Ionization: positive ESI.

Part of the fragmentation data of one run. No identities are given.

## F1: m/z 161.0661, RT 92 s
| mass | relative abundance |
| :-: | :-: |
| 97.095 | 47 |
| 98.977 | 55 |
| 99.046 | 58 |
| 113.039 | 68 |
| 118.070 | 41 |
| 126.043 | 173 |
| 128.023 | 38 |
| 129.038 | 201 |
| 138.061 | 75 |
| 139.051 | 113 |
| 140.040 | 68 |
| 141.011 | 58 |
| 147.049 | 55 |
| 161.065 | 999 |

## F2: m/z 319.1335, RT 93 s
| mass | relative abundance |
| :-: | :-: |
| 137.095 | 91 |
| 150.052 | 91 |
| 155.085 | 64 |
| 160.937 | 67 |
| 179.082 | 104 |
| 195.020 | 76 |
| 201.122 | 58 |
| 203.077 | 76 |
| 207.057 | 58 |
| 226.074 | 97 |
| 235.059 | 110 |
| 239.089 | 97 |
| 256.032 | 91 |
| 261.131 | 61 |
| 272.147 | 91 |
| 283.108 | 88 |
| 283.210 | 85 |
| 288.059 | 64 |
| 291.110 | 61 |
| 301.238 | 58 |
| 303.139 | 451 |
| 319.134 | 999 |

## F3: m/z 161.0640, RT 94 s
| mass | relative abundance |
| :-: | :-: |
| 99.080 | 77 |
| 126.044 | 104 |
| 138.042 | 93 |
| 139.049 | 181 |
| 141.029 | 66 |
| 142.096 | 50 |
| 148.057 | 250 |
| 161.066 | 999 |

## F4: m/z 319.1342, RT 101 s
| mass | relative abundance |
| :-: | :-: |
| 98.099 | 45 |
| 115.055 | 35 |
| 125.073 | 67 |
| 135.079 | 44 |
| 139.074 | 42 |
| 144.048 | 35 |
| 165.050 | 37 |
| 169.047 | 44 |
| 179.076 | 55 |
| 187.059 | 37 |
| 212.133 | 44 |
| 221.078 | 35 |
| 225.113 | 42 |
| 244.167 | 42 |
| 245.074 | 52 |
| 256.153 | 35 |
| 261.132 | 106 |
| 274.168 | 54 |
| 283.128 | 37 |
| 302.156 | 69 |
| 303.145 | 158 |
| 319.138 | 999 |

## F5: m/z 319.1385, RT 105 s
| mass | relative abundance |
| :-: | :-: |
| 98.977 | 27 |
| 123.041 | 23 |
| 138.024 | 33 |
| 141.047 | 41 |
| 161.062 | 65 |
| 167.063 | 42 |
| 195.011 | 25 |
| 205.091 | 27 |
| 223.048 | 22 |
| 229.072 | 24 |
| 237.156 | 22 |
| 240.054 | 36 |
| 250.014 | 27 |
| 251.085 | 25 |
| 261.131 | 145 |
| 268.101 | 32 |
| 276.051 | 26 |
| 277.140 | 32 |
| 287.054 | 34 |
| 303.037 | 24 |
| 303.144 | 46 |
| 319.138 | 999 |

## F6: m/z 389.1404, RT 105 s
| mass | relative abundance |
| :-: | :-: |
| 101.059 | 80 |
| 167.067 | 80 |
| 175.099 | 83 |
| 185.045 | 80 |
| 185.083 | 73 |
| 191.028 | 86 |
| 191.123 | 76 |
| 197.115 | 80 |
| 217.038 | 89 |
| 221.062 | 89 |
| 222.066 | 80 |
| 229.076 | 102 |
| 235.055 | 76 |
| 279.174 | 80 |
| 295.114 | 86 |
| 297.043 | 89 |
| 306.109 | 102 |
| 308.021 | 86 |
| 317.136 | 76 |
| 327.143 | 235 |
| 387.158 | 220 |
| 389.142 | 999 |

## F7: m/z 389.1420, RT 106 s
| mass | relative abundance |
| :-: | :-: |
| 123.050 | 113 |
| 133.093 | 110 |
| 137.058 | 106 |
| 139.074 | 86 |
| 143.033 | 110 |
| 147.080 | 89 |
| 149.045 | 110 |
| 156.138 | 103 |
| 169.020 | 117 |
| 182.043 | 110 |
| 191.064 | 134 |
| 197.051 | 100 |
| 203.043 | 141 |
| 271.107 | 110 |
| 282.196 | 117 |
| 292.085 | 110 |
| 305.126 | 117 |
| 327.133 | 144 |
| 331.116 | 96 |
| 351.096 | 106 |
| 373.092 | 96 |
| 389.141 | 999 |

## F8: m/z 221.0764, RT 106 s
| mass | relative abundance |
| :-: | :-: |
| 119.089 | 82 |
| 125.099 | 59 |
| 127.071 | 76 |
| 130.030 | 99 |
| 140.110 | 76 |
| 151.040 | 57 |
| 155.046 | 91 |
| 169.070 | 54 |
| 178.060 | 65 |
| 203.127 | 45 |
| 204.110 | 68 |
| 212.063 | 113 |
| 221.077 | 999 |

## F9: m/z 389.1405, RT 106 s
| mass | relative abundance |
| :-: | :-: |
| 86.106 | 59 |
| 98.981 | 51 |
| 135.118 | 75 |
| 139.049 | 91 |
| 201.087 | 51 |
| 201.105 | 55 |
| 203.058 | 79 |
| 206.080 | 51 |
| 207.053 | 55 |
| 210.103 | 59 |
| 211.038 | 55 |
| 221.087 | 57 |
| 225.071 | 67 |
| 237.133 | 65 |
| 245.100 | 77 |
| 261.009 | 59 |
| 273.089 | 61 |
| 288.100 | 63 |
| 366.172 | 59 |
| 387.143 | 55 |
| 387.197 | 112 |
| 389.143 | 999 |

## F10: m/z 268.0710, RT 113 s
| mass | relative abundance |
| :-: | :-: |
| 89.061 | 465 |
| 93.069 | 586 |
| 96.045 | 999 |
| 107.069 | 414 |
| 118.063 | 431 |
| 123.078 | 465 |
| 151.038 | 569 |
| 155.036 | 482 |
| 159.158 | 517 |
| 163.069 | 465 |
| 172.000 | 379 |
| 173.031 | 569 |
| 185.081 | 775 |
| 187.064 | 379 |
| 193.125 | 379 |
| 194.042 | 465 |
| 212.064 | 482 |
| 224.117 | 534 |
| 238.076 | 517 |
| 249.076 | 586 |
| 249.126 | 741 |
| 259.069 | 534 |

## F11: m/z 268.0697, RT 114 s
| mass | relative abundance |
| :-: | :-: |
| 81.031 | 476 |
| 81.075 | 595 |
| 105.033 | 880 |
| 109.035 | 523 |
| 119.089 | 761 |
| 124.932 | 452 |
| 125.100 | 452 |
| 157.974 | 571 |
| 181.012 | 523 |
| 185.134 | 595 |
| 188.108 | 500 |
| 189.120 | 404 |
| 194.047 | 523 |
| 209.115 | 690 |
| 212.177 | 690 |
| 223.112 | 619 |
| 227.059 | 500 |
| 241.051 | 714 |
| 243.054 | 428 |
| 249.104 | 595 |
| 249.151 | 571 |
| 250.134 | 999 |

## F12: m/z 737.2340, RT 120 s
| mass | relative abundance |
| :-: | :-: |
| 153.053 | 70 |
| 170.056 | 57 |
| 185.082 | 435 |
| 209.081 | 49 |
| 219.015 | 88 |
| 223.053 | 38 |
| 232.060 | 41 |
| 259.066 | 52 |
| 263.093 | 45 |
| 268.067 | 73 |
| 317.075 | 42 |
| 325.081 | 47 |
| 337.061 | 48 |
| 351.099 | 77 |
| 498.150 | 999 |
| 499.147 | 164 |
| 500.161 | 90 |
| 501.144 | 80 |
| 502.169 | 51 |
| 517.121 | 222 |
| 518.107 | 39 |
| 737.234 | 76 |

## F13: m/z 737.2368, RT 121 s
| mass | relative abundance |
| :-: | :-: |
| 101.060 | 50 |
| 133.049 | 43 |
| 146.073 | 48 |
| 158.995 | 43 |
| 185.081 | 374 |
| 186.087 | 57 |
| 219.010 | 49 |
| 232.062 | 45 |
| 268.074 | 113 |
| 301.063 | 87 |
| 313.059 | 108 |
| 406.112 | 44 |
| 441.173 | 45 |
| 498.151 | 999 |
| 499.155 | 206 |
| 499.660 | 65 |
| 500.149 | 45 |
| 501.150 | 59 |
| 517.119 | 131 |
| 518.133 | 64 |
| 535.126 | 52 |
| 737.233 | 92 |

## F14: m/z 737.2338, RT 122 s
| mass | relative abundance |
| :-: | :-: |
| 115.036 | 63 |
| 131.087 | 63 |
| 183.132 | 77 |
| 185.082 | 173 |
| 229.020 | 67 |
| 249.032 | 71 |
| 268.080 | 92 |
| 273.080 | 67 |
| 285.066 | 77 |
| 306.081 | 94 |
| 325.035 | 63 |
| 351.111 | 84 |
| 385.097 | 98 |
| 413.234 | 75 |
| 498.154 | 999 |
| 498.651 | 510 |
| 499.153 | 208 |
| 499.653 | 63 |
| 501.153 | 196 |
| 501.204 | 65 |
| 518.132 | 71 |
| 537.175 | 63 |

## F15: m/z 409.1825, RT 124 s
| mass | relative abundance |
| :-: | :-: |
| 123.042 | 68 |
| 183.077 | 84 |
| 187.102 | 49 |
| 196.104 | 54 |
| 207.058 | 78 |
| 207.101 | 68 |
| 209.081 | 162 |
| 211.097 | 57 |
| 220.100 | 49 |
| 223.094 | 55 |
| 239.079 | 54 |
| 241.145 | 75 |
| 251.079 | 70 |
| 277.099 | 98 |
| 321.125 | 151 |
| 363.133 | 67 |
| 365.151 | 382 |
| 366.148 | 81 |
| 368.225 | 100 |
| 391.193 | 211 |
| 393.145 | 60 |
| 409.182 | 999 |

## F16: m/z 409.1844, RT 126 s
| mass | relative abundance |
| :-: | :-: |
| 143.069 | 27 |
| 183.060 | 31 |
| 184.079 | 33 |
| 189.043 | 31 |
| 197.121 | 27 |
| 206.058 | 28 |
| 209.081 | 49 |
| 223.094 | 42 |
| 225.117 | 28 |
| 233.133 | 29 |
| 249.077 | 50 |
| 303.098 | 31 |
| 316.129 | 32 |
| 321.129 | 48 |
| 347.143 | 30 |
| 348.051 | 34 |
| 355.092 | 28 |
| 365.151 | 71 |
| 391.140 | 39 |
| 391.198 | 88 |
| 407.187 | 109 |
| 409.185 | 999 |

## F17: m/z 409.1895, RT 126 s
| mass | relative abundance |
| :-: | :-: |
| 89.059 | 20 |
| 109.030 | 20 |
| 117.075 | 30 |
| 145.055 | 20 |
| 209.076 | 22 |
| 217.093 | 24 |
| 222.073 | 24 |
| 223.093 | 31 |
| 225.110 | 26 |
| 241.166 | 20 |
| 249.081 | 32 |
| 278.164 | 34 |
| 329.128 | 20 |
| 365.158 | 26 |
| 368.219 | 31 |
| 369.225 | 26 |
| 371.191 | 20 |
| 391.194 | 170 |
| 392.189 | 36 |
| 393.211 | 24 |
| 407.189 | 59 |
| 409.188 | 999 |

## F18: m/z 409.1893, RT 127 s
| mass | relative abundance |
| :-: | :-: |
| 165.088 | 25 |
| 179.076 | 25 |
| 180.070 | 34 |
| 181.080 | 37 |
| 185.040 | 36 |
| 201.113 | 40 |
| 207.093 | 27 |
| 209.074 | 38 |
| 221.077 | 38 |
| 223.095 | 49 |
| 226.164 | 28 |
| 237.110 | 35 |
| 257.105 | 28 |
| 271.062 | 30 |
| 279.109 | 27 |
| 294.111 | 27 |
| 345.194 | 28 |
| 391.107 | 40 |
| 391.196 | 247 |
| 392.193 | 40 |
| 407.188 | 109 |
| 409.189 | 999 |

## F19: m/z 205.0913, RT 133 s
| mass | relative abundance |
| :-: | :-: |
| 81.036 | 31 |
| 109.060 | 25 |
| 119.083 | 28 |
| 123.008 | 28 |
| 123.080 | 64 |
| 135.084 | 31 |
| 139.052 | 32 |
| 144.089 | 30 |
| 148.059 | 58 |
| 149.099 | 74 |
| 161.065 | 158 |
| 163.027 | 48 |
| 164.030 | 30 |
| 169.116 | 23 |
| 172.057 | 28 |
| 174.107 | 30 |
| 183.078 | 87 |
| 184.137 | 23 |
| 189.045 | 36 |
| 189.093 | 35 |
| 203.063 | 34 |
| 205.092 | 999 |

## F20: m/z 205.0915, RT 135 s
| mass | relative abundance |
| :-: | :-: |
| 94.069 | 23 |
| 107.081 | 14 |
| 109.104 | 14 |
| 112.037 | 14 |
| 115.037 | 12 |
| 123.081 | 15 |
| 126.025 | 16 |
| 126.047 | 19 |
| 139.053 | 29 |
| 145.020 | 13 |
| 148.056 | 19 |
| 161.066 | 110 |
| 183.078 | 99 |
| 184.078 | 14 |
| 187.105 | 21 |
| 188.031 | 11 |
| 188.096 | 16 |
| 189.047 | 17 |
| 190.026 | 12 |
| 194.069 | 13 |
| 199.049 | 11 |
| 205.091 | 999 |

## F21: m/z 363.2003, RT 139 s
| mass | relative abundance |
| :-: | :-: |
| 125.090 | 15 |
| 132.102 | 10 |
| 149.060 | 17 |
| 149.100 | 12 |
| 164.040 | 13 |
| 167.035 | 21 |
| 181.079 | 11 |
| 183.112 | 17 |
| 193.088 | 11 |
| 203.111 | 13 |
| 211.107 | 11 |
| 223.082 | 15 |
| 225.052 | 12 |
| 252.068 | 12 |
| 253.071 | 12 |
| 257.054 | 11 |
| 257.199 | 14 |
| 282.076 | 16 |
| 287.129 | 14 |
| 345.107 | 12 |
| 361.185 | 156 |
| 363.198 | 999 |

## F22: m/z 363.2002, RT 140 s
| mass | relative abundance |
| :-: | :-: |
| 81.035 | 21 |
| 97.062 | 18 |
| 127.042 | 31 |
| 135.044 | 18 |
| 137.052 | 18 |
| 142.080 | 18 |
| 155.070 | 21 |
| 165.108 | 20 |
| 167.029 | 25 |
| 177.020 | 19 |
| 179.063 | 20 |
| 179.095 | 25 |
| 181.047 | 22 |
| 183.039 | 29 |
| 195.065 | 21 |
| 207.062 | 49 |
| 227.062 | 36 |
| 279.068 | 22 |
| 319.117 | 30 |
| 361.137 | 21 |
| 361.182 | 191 |
| 363.199 | 999 |

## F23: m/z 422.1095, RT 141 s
| mass | relative abundance |
| :-: | :-: |
| 106.028 | 93 |
| 123.968 | 135 |
| 124.039 | 398 |
| 137.020 | 293 |
| 137.058 | 373 |
| 138.061 | 105 |
| 151.038 | 207 |
| 171.159 | 98 |
| 245.139 | 88 |
| 250.070 | 438 |
| 268.081 | 939 |
| 269.089 | 126 |
| 305.165 | 86 |
| 351.153 | 93 |
| 363.161 | 121 |
| 391.194 | 119 |
| 403.189 | 100 |
| 404.106 | 480 |
| 405.102 | 107 |
| 405.204 | 100 |
| 406.181 | 95 |
| 422.105 | 999 |

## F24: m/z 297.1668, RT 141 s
| mass | relative abundance |
| :-: | :-: |
| 85.027 | 31 |
| 111.015 | 44 |
| 115.080 | 35 |
| 131.051 | 37 |
| 151.082 | 35 |
| 157.085 | 32 |
| 168.056 | 35 |
| 179.012 | 33 |
| 181.070 | 34 |
| 185.101 | 34 |
| 187.075 | 67 |
| 198.001 | 35 |
| 216.072 | 34 |
| 216.149 | 36 |
| 225.092 | 36 |
| 234.943 | 45 |
| 254.030 | 34 |
| 277.117 | 34 |
| 278.161 | 38 |
| 295.119 | 44 |
| 295.148 | 73 |
| 297.168 | 999 |

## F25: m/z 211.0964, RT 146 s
| mass | relative abundance |
| :-: | :-: |
| 90.948 | 58 |
| 93.070 | 116 |
| 123.116 | 60 |
| 128.076 | 69 |
| 131.035 | 78 |
| 134.104 | 56 |
| 137.058 | 56 |
| 139.039 | 127 |
| 140.034 | 71 |
| 143.108 | 60 |
| 151.111 | 158 |
| 152.081 | 71 |
| 154.097 | 89 |
| 155.051 | 100 |
| 155.070 | 62 |
| 167.070 | 98 |
| 171.107 | 71 |
| 179.070 | 138 |
| 193.126 | 134 |
| 195.124 | 131 |
| 201.094 | 56 |
| 211.095 | 999 |

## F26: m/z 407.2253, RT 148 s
| mass | relative abundance |
| :-: | :-: |
| 125.095 | 16 |
| 128.045 | 18 |
| 137.060 | 17 |
| 141.054 | 33 |
| 149.062 | 25 |
| 153.060 | 13 |
| 167.070 | 13 |
| 181.048 | 19 |
| 191.096 | 16 |
| 193.086 | 27 |
| 211.129 | 14 |
| 213.083 | 17 |
| 247.185 | 15 |
| 264.131 | 27 |
| 268.085 | 30 |
| 284.069 | 15 |
| 359.117 | 16 |
| 367.117 | 21 |
| 387.142 | 16 |
| 389.181 | 26 |
| 405.209 | 147 |
| 407.224 | 999 |

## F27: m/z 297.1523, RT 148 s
| mass | relative abundance |
| :-: | :-: |
| 95.082 | 285 |
| 105.033 | 196 |
| 123.113 | 196 |
| 125.068 | 202 |
| 131.053 | 626 |
| 133.064 | 999 |
| 174.091 | 221 |
| 184.014 | 379 |
| 187.086 | 209 |
| 191.113 | 335 |
| 199.080 | 316 |
| 199.986 | 247 |
| 211.070 | 386 |
| 212.033 | 253 |
| 225.089 | 506 |
| 227.060 | 253 |
| 237.104 | 285 |
| 267.084 | 259 |
| 279.135 | 879 |
| 280.143 | 278 |
| 281.140 | 272 |
| 295.151 | 898 |

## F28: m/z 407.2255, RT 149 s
| mass | relative abundance |
| :-: | :-: |
| 125.096 | 15 |
| 141.058 | 16 |
| 187.074 | 20 |
| 193.086 | 17 |
| 211.067 | 15 |
| 211.131 | 14 |
| 225.096 | 12 |
| 227.127 | 12 |
| 233.113 | 12 |
| 236.170 | 11 |
| 247.182 | 12 |
| 268.084 | 19 |
| 284.128 | 12 |
| 296.138 | 13 |
| 307.126 | 15 |
| 367.131 | 14 |
| 375.127 | 17 |
| 382.114 | 11 |
| 392.147 | 16 |
| 405.147 | 22 |
| 405.210 | 232 |
| 407.225 | 999 |

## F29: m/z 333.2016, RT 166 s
| mass | relative abundance |
| :-: | :-: |
| 89.060 | 999 |
| 101.059 | 84 |
| 133.087 | 867 |
| 134.089 | 73 |
| 139.086 | 70 |
| 145.083 | 146 |
| 148.092 | 138 |
| 155.094 | 108 |
| 177.113 | 409 |
| 178.117 | 71 |
| 181.055 | 73 |
| 211.077 | 108 |
| 214.131 | 141 |
| 219.078 | 69 |
| 225.095 | 87 |
| 237.092 | 191 |
| 239.148 | 77 |
| 253.118 | 95 |
| 277.121 | 194 |
| 295.134 | 195 |
| 313.139 | 146 |
| 331.179 | 68 |

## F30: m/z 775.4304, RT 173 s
| mass | relative abundance |
| :-: | :-: |
| 133.086 | 5 |
| 754.454 | 7 |
| 771.477 | 23 |
| 772.480 | 13 |
| 775.430 | 999 |

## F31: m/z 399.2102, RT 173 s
| mass | relative abundance |
| :-: | :-: |
| 89.060 | 23 |
| 101.058 | 9 |
| 133.086 | 10 |
| 172.091 | 12 |
| 205.091 | 8 |
| 211.100 | 13 |
| 217.090 | 10 |
| 234.073 | 8 |
| 247.136 | 7 |
| 277.102 | 7 |
| 305.154 | 9 |
| 331.118 | 8 |
| 374.690 | 16 |
| 376.173 | 6 |
| 388.219 | 22 |
| 388.718 | 9 |
| 393.215 | 10 |
| 396.203 | 25 |
| 396.702 | 202 |
| 397.204 | 69 |
| 397.707 | 16 |
| 399.210 | 999 |

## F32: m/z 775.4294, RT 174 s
| mass | relative abundance |
| :-: | :-: |
| 133.086 | 7 |
| 754.453 | 7 |
| 771.474 | 20 |
| 772.476 | 10 |
| 775.430 | 999 |

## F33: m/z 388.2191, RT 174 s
| mass | relative abundance |
| :-: | :-: |
| 87.047 | 56 |
| 89.060 | 999 |
| 101.059 | 79 |
| 107.065 | 67 |
| 129.053 | 59 |
| 133.085 | 451 |
| 150.075 | 58 |
| 155.099 | 55 |
| 172.088 | 131 |
| 173.077 | 76 |
| 177.113 | 214 |
| 181.094 | 59 |
| 188.104 | 81 |
| 194.106 | 75 |
| 225.123 | 80 |
| 236.144 | 61 |
| 247.137 | 103 |
| 261.129 | 64 |
| 269.151 | 74 |
| 349.183 | 196 |
| 361.182 | 99 |
| 388.216 | 92 |

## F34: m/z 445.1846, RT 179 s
| mass | relative abundance |
| :-: | :-: |
| 443.236 | 999 |
| 445.184 | 172 |

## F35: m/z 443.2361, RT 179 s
| mass | relative abundance |
| :-: | :-: |
| 89.059 | 58 |
| 133.085 | 33 |
| 177.113 | 16 |
| 189.043 | 9 |
| 225.120 | 9 |
| 251.080 | 11 |
| 263.082 | 8 |
| 291.162 | 8 |
| 305.157 | 14 |
| 349.183 | 8 |
| 361.186 | 10 |
| 393.208 | 15 |
| 405.209 | 9 |
| 418.712 | 14 |
| 432.247 | 40 |
| 432.747 | 22 |
| 437.230 | 17 |
| 440.228 | 76 |
| 440.729 | 197 |
| 441.227 | 77 |
| 441.732 | 24 |
| 443.236 | 999 |

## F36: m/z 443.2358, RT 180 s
| mass | relative abundance |
| :-: | :-: |
| 89.060 | 58 |
| 133.085 | 37 |
| 207.051 | 13 |
| 217.102 | 12 |
| 225.126 | 15 |
| 261.130 | 18 |
| 305.157 | 13 |
| 317.156 | 11 |
| 349.182 | 18 |
| 361.185 | 10 |
| 393.209 | 16 |
| 405.211 | 17 |
| 418.715 | 17 |
| 419.214 | 12 |
| 432.243 | 45 |
| 432.749 | 25 |
| 437.234 | 19 |
| 440.227 | 104 |
| 440.730 | 200 |
| 441.232 | 89 |
| 441.726 | 21 |
| 443.236 | 999 |

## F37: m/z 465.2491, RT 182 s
| mass | relative abundance |
| :-: | :-: |
| 89.059 | 64 |
| 133.085 | 29 |
| 177.112 | 18 |
| 203.107 | 12 |
| 207.052 | 16 |
| 233.068 | 11 |
| 247.136 | 13 |
| 251.082 | 11 |
| 305.156 | 16 |
| 349.187 | 12 |
| 393.204 | 23 |
| 432.240 | 12 |
| 437.233 | 32 |
| 440.230 | 21 |
| 449.236 | 23 |
| 454.258 | 79 |
| 454.761 | 41 |
| 462.242 | 241 |
| 462.741 | 218 |
| 463.242 | 76 |
| 463.744 | 22 |
| 465.249 | 999 |

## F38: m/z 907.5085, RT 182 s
| mass | relative abundance |
| :-: | :-: |
| 89.061 | 6 |
| 133.087 | 7 |
| 903.552 | 22 |
| 904.561 | 9 |
| 907.508 | 999 |

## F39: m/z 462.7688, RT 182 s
| mass | relative abundance |
| :-: | :-: |
| 87.045 | 127 |
| 89.059 | 868 |
| 133.085 | 688 |
| 177.113 | 369 |
| 217.105 | 129 |
| 225.119 | 254 |
| 247.136 | 111 |
| 251.078 | 137 |
| 277.095 | 118 |
| 305.155 | 110 |
| 317.156 | 129 |
| 349.185 | 162 |
| 361.181 | 129 |
| 393.211 | 264 |
| 405.216 | 139 |
| 432.241 | 149 |
| 440.228 | 283 |
| 443.269 | 205 |
| 449.238 | 273 |
| 454.258 | 999 |
| 454.759 | 549 |
| 455.258 | 120 |

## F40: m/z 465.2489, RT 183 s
| mass | relative abundance |
| :-: | :-: |
| 89.060 | 49 |
| 133.085 | 45 |
| 177.113 | 15 |
| 207.055 | 9 |
| 225.120 | 9 |
| 233.069 | 9 |
| 291.163 | 9 |
| 305.155 | 11 |
| 349.182 | 14 |
| 393.208 | 24 |
| 405.211 | 16 |
| 437.239 | 13 |
| 440.231 | 16 |
| 440.730 | 16 |
| 449.235 | 13 |
| 454.258 | 81 |
| 454.760 | 24 |
| 455.258 | 9 |
| 462.241 | 216 |
| 462.742 | 217 |
| 463.245 | 75 |
| 465.249 | 999 |

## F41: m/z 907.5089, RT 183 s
| mass | relative abundance |
| :-: | :-: |
| 89.060 | 6 |
| 133.086 | 7 |
| 903.558 | 18 |
| 904.564 | 10 |
| 907.508 | 999 |

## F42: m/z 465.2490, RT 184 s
| mass | relative abundance |
| :-: | :-: |
| 89.060 | 44 |
| 133.086 | 50 |
| 177.112 | 15 |
| 189.044 | 10 |
| 194.104 | 9 |
| 210.117 | 10 |
| 247.134 | 12 |
| 269.151 | 10 |
| 349.186 | 22 |
| 393.209 | 17 |
| 405.213 | 9 |
| 437.234 | 12 |
| 440.229 | 14 |
| 440.727 | 11 |
| 449.235 | 10 |
| 454.258 | 87 |
| 454.755 | 37 |
| 462.240 | 186 |
| 462.741 | 180 |
| 463.245 | 49 |
| 463.748 | 15 |
| 465.249 | 999 |

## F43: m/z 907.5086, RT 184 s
| mass | relative abundance |
| :-: | :-: |
| 89.059 | 8 |
| 133.086 | 8 |
| 886.544 | 6 |
| 903.550 | 21 |
| 904.555 | 11 |
| 907.509 | 999 |

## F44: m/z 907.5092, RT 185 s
| mass | relative abundance |
| :-: | :-: |
| 483.252 | 6 |
| 886.545 | 9 |
| 903.554 | 24 |
| 904.565 | 11 |
| 905.340 | 7 |
| 905.569 | 7 |
| 907.509 | 999 |

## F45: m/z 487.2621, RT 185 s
| mass | relative abundance |
| :-: | :-: |
| 89.060 | 51 |
| 133.086 | 58 |
| 177.113 | 29 |
| 207.055 | 11 |
| 291.164 | 14 |
| 305.158 | 14 |
| 313.174 | 11 |
| 349.183 | 18 |
| 393.210 | 17 |
| 405.211 | 16 |
| 437.237 | 22 |
| 449.239 | 20 |
| 462.241 | 13 |
| 476.271 | 89 |
| 476.775 | 42 |
| 477.269 | 14 |
| 481.261 | 17 |
| 484.254 | 284 |
| 484.756 | 217 |
| 485.257 | 77 |
| 485.756 | 15 |
| 487.263 | 999 |

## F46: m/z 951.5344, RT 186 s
| mass | relative abundance |
| :-: | :-: |
| 133.085 | 7 |
| 930.547 | 5 |
| 947.583 | 26 |
| 948.586 | 16 |
| 951.535 | 999 |

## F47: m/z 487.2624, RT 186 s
| mass | relative abundance |
| :-: | :-: |
| 89.060 | 64 |
| 133.087 | 47 |
| 177.111 | 20 |
| 225.121 | 12 |
| 233.071 | 10 |
| 269.150 | 13 |
| 277.092 | 10 |
| 305.157 | 12 |
| 349.183 | 21 |
| 393.211 | 26 |
| 437.233 | 27 |
| 449.235 | 14 |
| 462.237 | 13 |
| 476.273 | 86 |
| 476.773 | 49 |
| 477.273 | 13 |
| 481.262 | 23 |
| 484.254 | 304 |
| 484.755 | 231 |
| 485.257 | 68 |
| 485.757 | 16 |
| 487.263 | 999 |

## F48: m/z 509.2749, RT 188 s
| mass | relative abundance |
| :-: | :-: |
| 89.061 | 59 |
| 133.085 | 49 |
| 177.113 | 29 |
| 181.049 | 262 |
| 182.054 | 30 |
| 199.059 | 24 |
| 305.160 | 15 |
| 325.091 | 15 |
| 343.101 | 29 |
| 349.185 | 15 |
| 393.208 | 27 |
| 437.240 | 32 |
| 481.266 | 18 |
| 484.251 | 14 |
| 493.260 | 22 |
| 498.284 | 92 |
| 498.786 | 41 |
| 506.266 | 266 |
| 506.767 | 213 |
| 507.268 | 84 |
| 507.770 | 16 |
| 509.275 | 999 |

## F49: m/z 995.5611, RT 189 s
| mass | relative abundance |
| :-: | :-: |
| 133.091 | 6 |
| 177.112 | 10 |
| 991.608 | 30 |
| 992.606 | 7 |
| 995.561 | 999 |

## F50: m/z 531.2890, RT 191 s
| mass | relative abundance |
| :-: | :-: |
| 89.060 | 59 |
| 133.086 | 55 |
| 177.114 | 24 |
| 225.124 | 11 |
| 305.156 | 13 |
| 349.183 | 14 |
| 393.210 | 20 |
| 437.237 | 16 |
| 449.233 | 17 |
| 481.260 | 21 |
| 493.261 | 13 |
| 498.283 | 13 |
| 506.275 | 10 |
| 520.297 | 91 |
| 520.798 | 78 |
| 521.301 | 11 |
| 525.287 | 12 |
| 528.279 | 276 |
| 528.782 | 205 |
| 529.283 | 85 |
| 529.783 | 17 |
| 531.289 | 999 |

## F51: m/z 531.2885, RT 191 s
| mass | relative abundance |
| :-: | :-: |
| 89.059 | 49 |
| 133.085 | 54 |
| 177.112 | 27 |
| 188.103 | 9 |
| 207.053 | 14 |
| 277.095 | 12 |
| 305.157 | 11 |
| 349.182 | 14 |
| 393.210 | 16 |
| 437.233 | 24 |
| 481.264 | 20 |
| 493.262 | 10 |
| 506.267 | 19 |
| 520.297 | 78 |
| 520.799 | 66 |
| 521.300 | 14 |
| 525.291 | 25 |
| 528.280 | 235 |
| 528.782 | 149 |
| 529.285 | 64 |
| 529.788 | 25 |
| 531.288 | 999 |

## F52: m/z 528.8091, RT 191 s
| mass | relative abundance |
| :-: | :-: |
| 89.061 | 652 |
| 133.086 | 534 |
| 177.112 | 415 |
| 189.045 | 135 |
| 247.133 | 91 |
| 291.161 | 135 |
| 305.157 | 91 |
| 349.186 | 90 |
| 393.212 | 147 |
| 437.236 | 144 |
| 449.237 | 174 |
| 481.262 | 172 |
| 493.265 | 140 |
| 498.286 | 138 |
| 506.267 | 105 |
| 509.309 | 187 |
| 517.818 | 142 |
| 518.317 | 87 |
| 520.298 | 999 |
| 520.802 | 611 |
| 521.302 | 186 |
| 525.286 | 148 |

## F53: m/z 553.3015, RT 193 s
| mass | relative abundance |
| :-: | :-: |
| 89.060 | 48 |
| 133.085 | 53 |
| 177.111 | 28 |
| 184.072 | 17 |
| 233.067 | 11 |
| 269.149 | 12 |
| 291.159 | 10 |
| 349.187 | 11 |
| 393.210 | 10 |
| 437.235 | 15 |
| 481.265 | 29 |
| 493.259 | 23 |
| 525.291 | 29 |
| 537.284 | 10 |
| 542.310 | 97 |
| 542.811 | 72 |
| 543.316 | 16 |
| 550.293 | 235 |
| 550.797 | 155 |
| 551.233 | 13 |
| 551.296 | 70 |
| 553.302 | 999 |

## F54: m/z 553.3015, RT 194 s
| mass | relative abundance |
| :-: | :-: |
| 89.060 | 51 |
| 133.085 | 50 |
| 177.111 | 26 |
| 184.073 | 13 |
| 207.053 | 13 |
| 251.082 | 12 |
| 261.129 | 13 |
| 349.183 | 15 |
| 393.210 | 12 |
| 437.238 | 18 |
| 481.260 | 20 |
| 493.266 | 13 |
| 525.284 | 14 |
| 537.291 | 15 |
| 542.313 | 88 |
| 542.812 | 74 |
| 543.312 | 26 |
| 550.292 | 221 |
| 550.796 | 131 |
| 551.296 | 86 |
| 551.795 | 19 |
| 553.301 | 999 |

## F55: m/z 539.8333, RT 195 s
| mass | relative abundance |
| :-: | :-: |
| 87.042 | 175 |
| 89.059 | 997 |
| 133.087 | 999 |
| 145.086 | 111 |
| 166.089 | 91 |
| 177.114 | 508 |
| 203.110 | 88 |
| 239.145 | 92 |
| 265.155 | 91 |
| 267.160 | 102 |
| 269.145 | 123 |
| 313.170 | 86 |
| 393.195 | 93 |
| 437.232 | 228 |
| 438.234 | 97 |
| 481.264 | 291 |
| 493.264 | 108 |
| 525.285 | 171 |
| 526.290 | 87 |
| 537.234 | 205 |
| 537.293 | 335 |
| 538.278 | 141 |

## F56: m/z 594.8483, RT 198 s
| mass | relative abundance |
| :-: | :-: |
| 89.060 | 427 |
| 133.085 | 591 |
| 177.117 | 177 |
| 247.136 | 85 |
| 313.173 | 120 |
| 335.187 | 91 |
| 365.179 | 75 |
| 437.233 | 185 |
| 481.264 | 90 |
| 525.283 | 176 |
| 537.283 | 95 |
| 569.307 | 80 |
| 575.347 | 104 |
| 581.310 | 98 |
| 583.864 | 264 |
| 584.361 | 143 |
| 586.336 | 999 |
| 586.840 | 769 |
| 587.336 | 188 |
| 587.857 | 87 |
| 593.287 | 171 |
| 593.314 | 250 |

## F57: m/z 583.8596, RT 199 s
| mass | relative abundance |
| :-: | :-: |
| 87.043 | 141 |
| 89.061 | 797 |
| 106.026 | 99 |
| 124.039 | 227 |
| 133.086 | 999 |
| 177.112 | 502 |
| 268.081 | 446 |
| 269.146 | 147 |
| 286.091 | 103 |
| 305.159 | 147 |
| 361.185 | 105 |
| 393.210 | 116 |
| 437.236 | 115 |
| 449.243 | 103 |
| 481.261 | 360 |
| 493.257 | 113 |
| 525.290 | 300 |
| 526.287 | 108 |
| 537.288 | 168 |
| 575.355 | 150 |
| 581.311 | 338 |
| 582.304 | 230 |

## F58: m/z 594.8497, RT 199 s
| mass | relative abundance |
| :-: | :-: |
| 87.042 | 92 |
| 89.060 | 914 |
| 133.086 | 999 |
| 145.083 | 131 |
| 177.113 | 601 |
| 184.073 | 104 |
| 221.139 | 263 |
| 265.166 | 127 |
| 280.170 | 97 |
| 309.199 | 93 |
| 327.206 | 153 |
| 481.264 | 97 |
| 503.309 | 100 |
| 525.292 | 142 |
| 575.849 | 106 |
| 581.313 | 134 |
| 583.864 | 124 |
| 586.339 | 375 |
| 586.842 | 197 |
| 593.268 | 109 |
| 593.313 | 236 |
| 594.843 | 565 |

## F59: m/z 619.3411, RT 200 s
| mass | relative abundance |
| :-: | :-: |
| 89.059 | 44 |
| 133.085 | 55 |
| 177.111 | 19 |
| 204.975 | 19 |
| 245.935 | 35 |
| 289.942 | 22 |
| 290.927 | 20 |
| 331.953 | 22 |
| 351.958 | 28 |
| 393.971 | 26 |
| 413.974 | 27 |
| 477.987 | 29 |
| 540.005 | 47 |
| 558.020 | 39 |
| 569.315 | 22 |
| 608.349 | 121 |
| 608.855 | 52 |
| 609.352 | 39 |
| 616.331 | 167 |
| 616.849 | 83 |
| 617.356 | 78 |
| 619.340 | 999 |

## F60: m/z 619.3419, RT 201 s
| mass | relative abundance |
| :-: | :-: |
| 89.061 | 104 |
| 133.083 | 85 |
| 221.139 | 27 |
| 245.934 | 38 |
| 247.934 | 29 |
| 287.949 | 31 |
| 329.958 | 30 |
| 331.954 | 48 |
| 393.969 | 47 |
| 413.976 | 30 |
| 475.989 | 42 |
| 477.992 | 43 |
| 525.292 | 35 |
| 540.007 | 104 |
| 558.017 | 47 |
| 608.349 | 90 |
| 608.851 | 57 |
| 609.353 | 27 |
| 616.334 | 179 |
| 616.840 | 161 |
| 617.356 | 78 |
| 619.340 | 999 |
